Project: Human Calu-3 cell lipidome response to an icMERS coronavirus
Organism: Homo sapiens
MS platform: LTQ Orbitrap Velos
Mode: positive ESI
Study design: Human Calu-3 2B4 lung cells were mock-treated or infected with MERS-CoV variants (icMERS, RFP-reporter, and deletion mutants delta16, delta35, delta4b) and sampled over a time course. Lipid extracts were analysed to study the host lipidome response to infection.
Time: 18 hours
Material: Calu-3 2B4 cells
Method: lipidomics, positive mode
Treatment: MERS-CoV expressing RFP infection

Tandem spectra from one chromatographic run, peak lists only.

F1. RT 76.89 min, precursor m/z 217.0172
157.074 (100), 173.066 (37), 199.194 (36), 59.025 (36), 155.130 (19), 175.175 (14), 157.994 (10), 198.200 (9), 114.126 (6), 115.071 (6), 174.068 (6), 111.103 (4), 161.163 (3), 172.140 (3)

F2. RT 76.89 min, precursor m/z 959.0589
959.062 (100), 646.723 (10), 941.052 (4), 101.923 (2), 621.309 (2), 256.896 (2), 155.997 (2), 369.722 (2), 426.237 (2), 624.811 (2), 477.031 (2), 375.451 (2), 429.354 (2), 610.222 (2)

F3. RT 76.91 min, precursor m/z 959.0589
942.124 (100), 941.292 (91), 901.012 (43), 899.121 (39), 900.019 (34), 874.035 (25), 646.916 (22), 940.566 (22), 924.076 (22), 576.634 (16), 659.654 (15), 922.936 (15), 631.769 (13), 898.279 (12)

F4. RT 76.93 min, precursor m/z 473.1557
195.036 (100), 417.219 (99), 237.083 (65), 361.157 (34), 103.075 (11), 399.201 (6), 116.968 (5), 181.084 (4), 184.984 (4), 325.164 (3), 303.181 (3), 111.983 (3), 459.246 (3), 329.244 (3)

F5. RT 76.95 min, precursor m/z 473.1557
237.048 (100), 417.279 (66), 455.404 (23), 413.072 (11), 454.360 (10), 456.398 (10), 195.004 (9), 415.297 (9), 361.368 (3), 416.303 (3), 385.304 (3), 437.420 (3), 411.355 (3), 325.241 (3)

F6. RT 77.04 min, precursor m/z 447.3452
289.088 (100), 141.012 (92), 307.144 (49), 85.040 (31), 99.049 (26), 148.933 (12), 429.452 (5), 166.939 (2), 139.992 (2), 431.188 (2), 83.087 (2), 287.127 (2), 387.270 (2), 428.657 (2)

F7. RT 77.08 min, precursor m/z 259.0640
241.099 (100), 217.214 (56), 199.131 (30), 242.203 (28), 157.044 (20), 198.165 (19), 213.177 (17), 215.114 (15), 175.067 (14), 147.010 (12), 240.276 (11), 201.004 (10), 177.033 (10), 191.225 (9)

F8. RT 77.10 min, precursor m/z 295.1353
277.196 (100), 237.057 (26), 235.099 (17), 278.286 (12), 179.047 (11), 259.161 (11), 276.187 (10), 249.277 (10), 123.047 (9), 177.137 (8), 220.929 (7), 207.064 (6), 253.186 (6), 252.178 (5)

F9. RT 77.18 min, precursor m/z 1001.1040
983.014 (100), 984.091 (72), 940.244 (42), 941.240 (31), 943.512 (23), 915.924 (20), 922.035 (18), 966.085 (17), 992.376 (13), 631.726 (12), 993.393 (11), 965.474 (11), 855.991 (11), 919.466 (10)

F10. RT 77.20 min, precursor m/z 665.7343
665.735 (100), 352.393 (23), 646.722 (10), 353.397 (7), 647.725 (7), 356.389 (3), 357.393 (1), 338.377 (1)

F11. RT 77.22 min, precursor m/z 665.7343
609.440 (100), 647.749 (51), 608.483 (26), 646.810 (25), 648.641 (18), 553.356 (15), 352.374 (14), 353.398 (10), 552.442 (8), 607.744 (6), 606.776 (5), 605.733 (4), 354.402 (2), 649.429 (2)

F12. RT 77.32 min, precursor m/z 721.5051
184.073 (100), 185.077 (11), 400.995 (11), 211.092 (6), 676.441 (5), 579.196 (5), 338.378 (5), 242.755 (5), 552.450 (5), 245.998 (5), 302.172 (5), 442.906 (5), 184.974 (4), 181.083 (4)

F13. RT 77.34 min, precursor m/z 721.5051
703.682 (100), 661.639 (64), 702.797 (36), 704.701 (34), 685.326 (30), 184.106 (27), 660.702 (23), 663.636 (22), 636.320 (20), 633.718 (18), 637.241 (16), 662.972 (15), 533.553 (15), 676.854 (14)

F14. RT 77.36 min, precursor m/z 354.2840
103.019 (100), 175.059 (52), 336.273 (32), 337.259 (27), 294.194 (6), 296.057 (4), 295.173 (4), 318.310 (3), 182.046 (3), 312.185 (3), 319.287 (3), 222.088 (2), 308.305 (2), 181.087 (2)

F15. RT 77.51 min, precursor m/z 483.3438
465.407 (100), 423.314 (57), 466.450 (47), 425.279 (38), 329.117 (27), 343.164 (24), 474.790 (17), 259.099 (13), 398.418 (13), 437.184 (11), 424.434 (10), 301.154 (10), 409.369 (10), 401.310 (10)

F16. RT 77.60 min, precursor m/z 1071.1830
1054.065 (100), 1053.031 (100), 1010.832 (55), 986.542 (30), 1035.218 (25), 1055.089 (21), 989.190 (16), 971.528 (16), 1013.390 (15), 1011.931 (15), 1009.187 (13), 908.883 (13), 967.358 (12), 1026.480 (11)

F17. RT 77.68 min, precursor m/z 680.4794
662.512 (100), 663.573 (65), 624.503 (37), 623.252 (30), 595.154 (28), 620.594 (23), 622.361 (21), 596.330 (14), 644.537 (9), 606.627 (9), 645.402 (8), 609.698 (7), 537.450 (7), 603.495 (6)

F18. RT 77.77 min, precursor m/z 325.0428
266.020 (100), 308.226 (94), 307.211 (77), 267.121 (43), 309.238 (33), 264.995 (23), 237.117 (19), 251.132 (17), 181.086 (16), 284.271 (14), 269.234 (10), 289.269 (10), 290.219 (10), 268.046 (9)

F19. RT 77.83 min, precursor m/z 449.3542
431.312 (100), 391.203 (34), 389.166 (32), 141.097 (25), 290.227 (24), 142.114 (22), 291.186 (22), 289.131 (15), 308.203 (14), 309.148 (12), 407.327 (11), 432.433 (11), 99.129 (10), 179.090 (9)

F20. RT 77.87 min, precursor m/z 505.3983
487.469 (100), 445.111 (35), 447.331 (29), 497.056 (23), 488.444 (18), 486.753 (14), 469.397 (12), 443.376 (10), 461.409 (9), 429.390 (8), 423.177 (8), 446.305 (7), 420.136 (7), 431.345 (7)

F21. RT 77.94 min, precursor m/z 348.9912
104.992 (100), 109.101 (98), 123.081 (87), 138.001 (86), 121.101 (86), 95.085 (78), 123.117 (73), 184.985 (68), 291.091 (61), 179.026 (60), 330.205 (60), 107.085 (55), 205.085 (45), 97.101 (44)

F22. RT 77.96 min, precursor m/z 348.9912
331.271 (100), 289.196 (36), 307.075 (19), 303.347 (13), 291.162 (12), 330.337 (12), 267.133 (12), 179.031 (10), 340.319 (10), 332.281 (9), 290.217 (9), 133.046 (8), 233.054 (8), 237.176 (8)

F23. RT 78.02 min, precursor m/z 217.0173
157.023 (100), 199.080 (43), 59.072 (29), 172.996 (29), 155.152 (27), 175.135 (20), 189.092 (13), 157.913 (11), 114.154 (10), 174.133 (8), 111.044 (8), 115.069 (6), 181.039 (6), 161.147 (4)

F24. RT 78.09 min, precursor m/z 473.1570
195.036 (100), 361.157 (55), 417.218 (52), 116.968 (19), 237.083 (19), 305.095 (16), 104.992 (13), 103.075 (7), 320.965 (5), 95.085 (5), 195.098 (5), 123.042 (4), 391.865 (4), 341.155 (4)

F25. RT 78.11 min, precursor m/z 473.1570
237.014 (100), 417.245 (64), 455.349 (22), 413.206 (12), 415.279 (12), 454.456 (8), 194.933 (7), 456.266 (6), 390.982 (4), 437.291 (4), 431.213 (4), 412.362 (4), 414.319 (3), 388.154 (3)

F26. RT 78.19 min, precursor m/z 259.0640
217.109 (100), 241.147 (64), 240.176 (37), 157.006 (34), 199.141 (25), 242.231 (22), 216.237 (20), 213.168 (18), 200.114 (17), 201.034 (17), 135.124 (13), 198.176 (12), 223.136 (11), 203.099 (10)

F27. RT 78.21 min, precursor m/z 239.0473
196.040 (100), 179.027 (85), 138.001 (54), 195.036 (46), 116.968 (40), 197.040 (36), 180.995 (35), 162.001 (28), 117.971 (17), 182.154 (7), 180.011 (6), 156.011 (5), 138.985 (4), 134.979 (4)

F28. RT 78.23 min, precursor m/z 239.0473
178.983 (100), 196.015 (99), 195.030 (48), 197.019 (30), 221.132 (23), 222.158 (7), 182.190 (7), 181.036 (5), 178.041 (4), 124.101 (3), 138.117 (3), 203.138 (2), 193.198 (2), 220.079 (2)

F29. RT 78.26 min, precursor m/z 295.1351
277.188 (100), 237.048 (25), 235.042 (24), 179.033 (18), 278.220 (16), 259.157 (15), 276.270 (11), 253.083 (9), 221.105 (9), 249.211 (8), 137.117 (6), 267.174 (6), 209.166 (5), 123.104 (5)

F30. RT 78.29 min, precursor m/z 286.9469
104.992 (100), 177.067 (8), 204.956 (4), 224.966 (1), 205.044 (1), 222.873 (1), 204.860 (1)

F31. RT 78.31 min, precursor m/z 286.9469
104.937 (100), 269.232 (37), 228.968 (24), 268.248 (23), 205.106 (17), 227.159 (15), 245.087 (15), 244.188 (12), 270.152 (9), 241.178 (8), 259.299 (5), 155.109 (5), 177.084 (4), 243.158 (4)

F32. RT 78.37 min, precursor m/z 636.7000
618.753 (100), 619.703 (45), 581.285 (27), 324.362 (20), 577.099 (14), 352.390 (13), 576.445 (6), 579.201 (4), 601.627 (4), 353.438 (4), 578.323 (3), 551.244 (3), 555.159 (3), 380.384 (3)

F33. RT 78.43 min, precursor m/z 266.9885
249.153 (100), 248.198 (93), 207.153 (34), 169.033 (31), 209.059 (27), 122.966 (19), 231.113 (19), 221.164 (15), 208.247 (14), 164.823 (12), 225.121 (12), 137.104 (12), 203.092 (11), 182.970 (11)

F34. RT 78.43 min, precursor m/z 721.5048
184.073 (100), 185.076 (12), 605.372 (10), 627.624 (7), 661.216 (7), 519.383 (7), 617.793 (6), 562.525 (6), 329.670 (6), 351.125 (6), 93.954 (6), 619.038 (6), 466.938 (6), 220.192 (6)

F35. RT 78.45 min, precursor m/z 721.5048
703.698 (100), 661.432 (68), 704.720 (30), 663.496 (29), 636.177 (26), 702.806 (26), 685.961 (21), 662.688 (18), 184.072 (13), 617.442 (13), 639.407 (12), 636.969 (11), 633.426 (9), 574.739 (9)

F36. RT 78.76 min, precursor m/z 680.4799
662.673 (100), 661.893 (58), 663.568 (47), 624.469 (41), 620.371 (37), 622.451 (24), 621.297 (22), 623.150 (21), 595.313 (14), 608.578 (11), 506.269 (11), 574.857 (8), 598.804 (8), 545.292 (7)

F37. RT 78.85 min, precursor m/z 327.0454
266.986 (100), 224.979 (40), 267.009 (35), 266.006 (21), 223.995 (19), 98.984 (17), 249.974 (11), 174.992 (9), 267.994 (8), 183.023 (8), 141.997 (4), 197.079 (3), 233.037 (3), 133.086 (3)

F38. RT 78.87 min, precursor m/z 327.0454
267.010 (100), 309.278 (49), 251.059 (42), 308.210 (19), 197.030 (15), 268.109 (11), 310.333 (11), 285.210 (10), 253.241 (10), 269.056 (9), 266.192 (8), 182.960 (7), 245.082 (7), 133.049 (6)

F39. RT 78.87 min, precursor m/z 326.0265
266.990 (100), 266.006 (46), 224.979 (19), 223.979 (5), 265.005 (3), 222.994 (3), 181.024 (2), 248.975 (1), 233.165 (1)

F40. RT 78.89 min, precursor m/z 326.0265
266.042 (100), 308.270 (98), 307.293 (92), 267.109 (38), 309.267 (30), 181.082 (30), 268.214 (28), 264.986 (28), 182.086 (15), 284.160 (13), 251.226 (13), 193.142 (13), 283.100 (11), 289.238 (11)

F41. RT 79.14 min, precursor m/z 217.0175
157.051 (100), 173.029 (40), 199.217 (32), 59.090 (17), 155.095 (11), 157.948 (11), 175.120 (10), 115.052 (7), 176.023 (6), 111.030 (5), 189.171 (5), 129.122 (4), 114.046 (4), 139.054 (3)

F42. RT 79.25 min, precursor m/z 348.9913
331.278 (100), 289.169 (24), 330.258 (17), 291.140 (14), 307.307 (11), 303.303 (11), 332.174 (11), 261.242 (11), 305.248 (10), 267.038 (9), 340.254 (8), 292.324 (8), 306.350 (6), 288.200 (6)

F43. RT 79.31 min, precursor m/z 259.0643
241.108 (100), 217.057 (90), 199.113 (57), 156.995 (52), 203.198 (37), 240.172 (23), 177.014 (21), 242.156 (20), 175.124 (20), 201.114 (19), 184.924 (13), 215.068 (12), 214.199 (11), 147.111 (11)

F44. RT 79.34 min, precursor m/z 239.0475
196.040 (100), 179.027 (71), 195.036 (46), 138.001 (45), 116.968 (39), 197.040 (33), 180.995 (30), 162.001 (22), 117.971 (19), 182.154 (6), 180.011 (4), 156.011 (4), 138.984 (4), 134.979 (3)

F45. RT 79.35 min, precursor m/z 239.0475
179.008 (100), 196.051 (99), 195.010 (48), 197.065 (26), 221.170 (25), 182.118 (7), 178.138 (6), 222.201 (6), 181.100 (5), 193.158 (4), 220.226 (3), 124.146 (3), 138.067 (3), 133.052 (2)

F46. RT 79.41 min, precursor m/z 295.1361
277.181 (100), 237.051 (37), 178.971 (19), 235.034 (18), 278.192 (14), 259.220 (13), 276.199 (10), 207.103 (9), 252.145 (9), 253.076 (8), 123.032 (8), 249.213 (7), 193.152 (6), 175.071 (5)

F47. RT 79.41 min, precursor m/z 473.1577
417.220 (100), 195.036 (86), 237.083 (53), 361.157 (30), 104.992 (14), 103.075 (13), 116.968 (10), 296.944 (6), 325.166 (4), 253.143 (4), 341.156 (3), 399.196 (3), 230.170 (3), 224.748 (3)

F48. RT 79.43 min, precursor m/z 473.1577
237.006 (100), 417.183 (72), 455.445 (27), 413.166 (11), 415.223 (11), 195.030 (10), 456.375 (7), 454.474 (7), 291.026 (4), 388.255 (4), 361.224 (3), 385.385 (3), 391.054 (3), 399.362 (3)

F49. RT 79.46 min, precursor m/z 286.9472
104.992 (100), 177.067 (10), 204.861 (2), 222.871 (2), 204.955 (1), 224.965 (1), 160.976 (1), 269.150 (1), 205.045 (1)

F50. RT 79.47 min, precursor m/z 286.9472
104.959 (100), 269.287 (33), 228.983 (25), 227.118 (20), 205.079 (15), 268.272 (14), 226.210 (11), 245.223 (10), 244.238 (9), 230.174 (7), 208.238 (6), 270.192 (5), 213.164 (5), 251.219 (4)

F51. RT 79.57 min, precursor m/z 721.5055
661.278 (100), 703.653 (80), 702.809 (36), 663.282 (31), 636.239 (29), 639.549 (29), 704.567 (26), 685.477 (19), 183.948 (18), 575.444 (14), 635.006 (12), 533.422 (12), 686.566 (11), 647.502 (11)

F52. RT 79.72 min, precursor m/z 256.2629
238.205 (100), 239.235 (66), 196.126 (40), 221.194 (27), 214.147 (19), 220.225 (12), 198.175 (10), 137.156 (9), 139.040 (9), 136.157 (9), 175.070 (8), 211.163 (8), 181.135 (8), 142.157 (8)

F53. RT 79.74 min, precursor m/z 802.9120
802.910 (100), 803.211 (1), 803.280 (1), 803.348 (1), 803.143 (1), 802.660 (1), 802.591 (1), 802.524 (1)

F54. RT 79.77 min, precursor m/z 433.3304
98.984 (100), 149.023 (42), 210.950 (41), 186.995 (32), 208.953 (27), 239.000 (19), 104.992 (15), 179.027 (9), 320.923 (6), 373.226 (5), 415.354 (5), 123.117 (5), 415.404 (4), 168.991 (4)

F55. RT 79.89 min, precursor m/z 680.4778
662.679 (100), 663.541 (51), 661.903 (47), 624.515 (34), 620.417 (28), 622.309 (20), 595.133 (20), 621.468 (18), 623.151 (15), 596.261 (10), 598.786 (9), 644.851 (8), 617.639 (8), 606.394 (7)

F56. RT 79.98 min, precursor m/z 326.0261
266.990 (100), 266.006 (40), 224.979 (34), 223.978 (8), 265.005 (4), 222.994 (3), 248.974 (1), 233.165 (1)

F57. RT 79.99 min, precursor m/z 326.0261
308.193 (100), 307.346 (91), 266.070 (87), 267.027 (58), 309.245 (30), 180.996 (29), 251.244 (21), 284.227 (20), 290.273 (16), 289.262 (13), 268.096 (12), 264.203 (11), 182.067 (11), 215.172 (11)

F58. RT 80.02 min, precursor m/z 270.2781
252.200 (100), 253.208 (65), 228.279 (30), 188.054 (24), 234.285 (24), 210.161 (17), 212.172 (11), 186.970 (10), 185.041 (10), 192.188 (10), 122.879 (9), 156.111 (9), 211.154 (8), 240.730 (8)

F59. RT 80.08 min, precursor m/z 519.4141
501.444 (100), 459.332 (41), 461.336 (29), 502.527 (17), 483.224 (15), 457.527 (12), 445.286 (10), 475.320 (9), 437.043 (9), 510.605 (9), 434.146 (8), 477.529 (8), 431.432 (7), 357.120 (6)

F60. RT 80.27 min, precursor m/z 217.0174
157.108 (100), 199.083 (70), 173.128 (38), 155.020 (38), 173.971 (16), 115.065 (13), 175.095 (10), 157.984 (8), 189.083 (6), 158.880 (5), 111.095 (5), 185.118 (4), 134.890 (4), 129.099 (4)

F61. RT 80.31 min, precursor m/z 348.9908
331.237 (100), 330.247 (27), 289.177 (25), 291.079 (18), 313.283 (17), 332.309 (12), 288.256 (10), 195.209 (10), 211.076 (10), 303.226 (9), 267.045 (9), 305.366 (7), 251.160 (7), 261.199 (7)

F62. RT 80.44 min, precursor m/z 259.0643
241.120 (100), 216.997 (91), 156.888 (60), 242.163 (41), 199.185 (34), 135.062 (19), 215.935 (16), 240.244 (14), 177.036 (13), 201.119 (13), 189.179 (13), 170.980 (11), 224.185 (9), 128.991 (7)

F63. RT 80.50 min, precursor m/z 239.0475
196.040 (100), 179.027 (54), 195.036 (45), 116.968 (41), 138.001 (34), 197.041 (33), 180.995 (25), 162.001 (17), 117.971 (16), 182.154 (6), 138.984 (3), 180.011 (3), 156.012 (3), 134.979 (3)

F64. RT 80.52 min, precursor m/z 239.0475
178.926 (100), 195.999 (97), 194.991 (52), 196.971 (36), 221.132 (28), 182.177 (6), 222.146 (6), 181.048 (5), 138.114 (4), 220.100 (4), 133.043 (3), 139.085 (2), 89.032 (2), 193.160 (2)

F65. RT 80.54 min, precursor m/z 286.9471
104.902 (100), 269.236 (49), 227.092 (19), 268.141 (18), 228.907 (14), 245.160 (10), 226.261 (7), 205.052 (7), 270.117 (6), 213.128 (6), 244.093 (5), 189.194 (5), 137.028 (5), 128.922 (4)

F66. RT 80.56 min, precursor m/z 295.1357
277.181 (100), 237.120 (43), 235.124 (24), 178.975 (20), 278.208 (17), 276.276 (10), 149.139 (9), 249.230 (8), 259.269 (8), 137.075 (8), 236.189 (7), 207.157 (7), 241.205 (6), 239.131 (6)

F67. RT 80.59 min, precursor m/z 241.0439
139.997 (100), 181.979 (75), 182.992 (49), 181.024 (44), 163.997 (35), 139.969 (32), 163.968 (26), 177.008 (16), 180.995 (16), 140.981 (11), 158.008 (10), 181.170 (9), 182.008 (8), 187.005 (7)

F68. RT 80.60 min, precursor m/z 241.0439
180.970 (100), 181.899 (57), 223.143 (49), 222.200 (17), 205.200 (11), 199.140 (10), 180.046 (8), 183.111 (7), 223.986 (5), 195.164 (5), 198.230 (4), 124.991 (4), 123.078 (3), 179.160 (2)

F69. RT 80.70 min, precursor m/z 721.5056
703.666 (100), 661.486 (80), 704.681 (46), 663.449 (44), 702.791 (39), 662.514 (35), 636.524 (34), 639.478 (27), 660.609 (22), 184.060 (20), 647.519 (19), 685.524 (18), 676.925 (17), 637.391 (17)

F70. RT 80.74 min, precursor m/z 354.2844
103.022 (100), 175.089 (54), 337.304 (26), 336.306 (23), 294.267 (8), 318.276 (5), 296.211 (4), 295.201 (4), 269.093 (3), 313.141 (3), 319.274 (3), 335.016 (2), 308.302 (2), 267.252 (2)

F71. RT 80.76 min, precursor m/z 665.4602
609.485 (100), 647.785 (32), 646.900 (32), 608.550 (28), 553.413 (19), 552.455 (11), 648.489 (6), 606.936 (5), 607.665 (5), 605.719 (4), 605.026 (3), 580.162 (2), 629.510 (2), 610.418 (1)

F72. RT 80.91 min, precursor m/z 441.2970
423.273 (100), 381.168 (82), 424.333 (41), 383.273 (40), 315.228 (28), 359.010 (28), 309.158 (24), 259.033 (22), 353.038 (19), 399.180 (16), 185.054 (15), 357.141 (14), 385.237 (13), 323.170 (12)

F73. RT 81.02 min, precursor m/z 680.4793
662.640 (100), 663.582 (70), 620.365 (59), 624.470 (51), 661.854 (42), 623.142 (23), 595.504 (20), 622.387 (20), 621.202 (16), 598.278 (14), 568.423 (11), 599.150 (10), 603.584 (10), 644.548 (10)

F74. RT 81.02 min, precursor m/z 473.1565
195.036 (100), 417.220 (59), 361.158 (57), 116.968 (25), 104.992 (19), 237.083 (18), 305.094 (14), 296.944 (10), 103.075 (7), 320.964 (6), 195.101 (5), 123.042 (4), 373.816 (4), 319.100 (4)

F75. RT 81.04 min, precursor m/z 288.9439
104.992 (100), 106.086 (36), 227.201 (16), 172.972 (13), 174.914 (10), 228.205 (3), 206.953 (2), 229.034 (2), 116.909 (2), 271.168 (2), 144.940 (1), 107.090 (1), 179.003 (1), 188.116 (1)

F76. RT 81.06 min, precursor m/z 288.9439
106.004 (100), 104.941 (70), 271.230 (35), 227.243 (28), 229.080 (20), 88.100 (20), 231.107 (15), 247.119 (14), 228.245 (12), 189.196 (8), 107.140 (8), 246.121 (6), 207.001 (6), 272.212 (6)

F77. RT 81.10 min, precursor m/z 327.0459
266.986 (100), 224.979 (38), 267.010 (30), 266.006 (18), 223.995 (16), 98.984 (15), 249.974 (11), 267.994 (6), 183.023 (5), 174.992 (5), 245.150 (4), 233.037 (3), 216.990 (3), 133.086 (3)

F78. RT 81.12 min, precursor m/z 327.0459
267.007 (100), 250.980 (52), 309.304 (50), 308.358 (17), 197.050 (13), 253.192 (11), 310.244 (11), 183.011 (11), 268.047 (11), 245.002 (10), 269.138 (10), 291.203 (9), 285.148 (9), 266.070 (7)

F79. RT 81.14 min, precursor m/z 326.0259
266.005 (100), 307.245 (74), 308.240 (70), 267.133 (35), 309.190 (21), 265.100 (19), 289.169 (16), 181.014 (16), 284.268 (14), 290.239 (13), 268.205 (12), 193.139 (9), 251.110 (8), 263.245 (7)

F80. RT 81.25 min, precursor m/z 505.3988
487.464 (100), 445.506 (40), 488.380 (32), 497.203 (25), 447.410 (21), 469.499 (13), 496.302 (9), 461.566 (9), 431.385 (8), 444.727 (8), 417.442 (8), 419.874 (7), 423.121 (5), 179.200 (5)

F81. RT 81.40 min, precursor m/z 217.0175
157.011 (100), 199.138 (48), 173.059 (36), 155.025 (24), 115.092 (12), 198.252 (10), 175.052 (8), 159.087 (6), 59.041 (5), 174.163 (4), 189.128 (4), 114.095 (4), 111.036 (4), 139.137 (3)

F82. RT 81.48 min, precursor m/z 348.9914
331.252 (100), 289.181 (42), 267.005 (31), 291.265 (24), 305.356 (15), 187.109 (14), 261.167 (14), 332.301 (11), 307.315 (11), 235.280 (11), 290.193 (9), 205.217 (9), 303.276 (9), 219.203 (8)

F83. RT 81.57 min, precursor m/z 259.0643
217.034 (100), 241.269 (52), 156.919 (43), 199.141 (19), 240.242 (19), 242.159 (17), 201.175 (12), 231.280 (12), 174.024 (11), 218.105 (11), 216.086 (10), 177.066 (8), 171.119 (7), 223.166 (7)

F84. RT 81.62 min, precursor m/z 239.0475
196.040 (100), 179.027 (55), 195.036 (50), 116.968 (39), 197.041 (38), 138.000 (34), 180.995 (24), 117.971 (19), 162.000 (16), 182.154 (8), 156.011 (3), 134.979 (3), 180.011 (2), 222.185 (2)

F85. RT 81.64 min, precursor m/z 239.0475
195.990 (100), 178.945 (75), 194.964 (43), 196.987 (34), 221.129 (26), 222.110 (7), 182.077 (6), 181.028 (6), 178.101 (5), 193.247 (4), 124.058 (3), 220.087 (3), 133.050 (3), 180.014 (2)

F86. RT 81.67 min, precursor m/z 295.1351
277.166 (100), 236.998 (31), 235.063 (19), 179.031 (16), 278.100 (11), 259.188 (9), 276.180 (8), 249.161 (8), 123.046 (7), 207.150 (6), 267.239 (5), 137.006 (5), 239.179 (5), 253.037 (5)

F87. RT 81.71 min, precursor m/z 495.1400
259.065 (100), 439.203 (72), 383.140 (42), 327.078 (12), 217.018 (2), 109.101 (2), 104.992 (1), 95.085 (1)

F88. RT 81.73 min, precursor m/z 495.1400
259.029 (100), 439.262 (89), 477.447 (21), 383.169 (8), 435.301 (7), 437.313 (5), 413.278 (5), 459.491 (5), 478.442 (4), 436.397 (4), 433.432 (2), 421.301 (2), 393.330 (2), 452.354 (2)

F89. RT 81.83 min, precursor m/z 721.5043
661.607 (100), 703.713 (100), 702.973 (55), 704.718 (48), 660.924 (39), 663.570 (37), 685.151 (24), 662.832 (23), 639.762 (23), 636.598 (23), 184.019 (22), 639.031 (18), 591.461 (17), 678.390 (16)

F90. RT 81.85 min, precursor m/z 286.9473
104.992 (100), 177.067 (11), 204.957 (2), 160.976 (2), 125.000 (1), 205.045 (1), 208.033 (1)

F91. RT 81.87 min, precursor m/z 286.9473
104.924 (100), 269.227 (41), 227.163 (22), 228.992 (18), 205.065 (14), 270.200 (10), 268.332 (9), 203.222 (6), 155.092 (6), 171.101 (6), 245.184 (5), 177.112 (5), 226.190 (4), 241.243 (4)
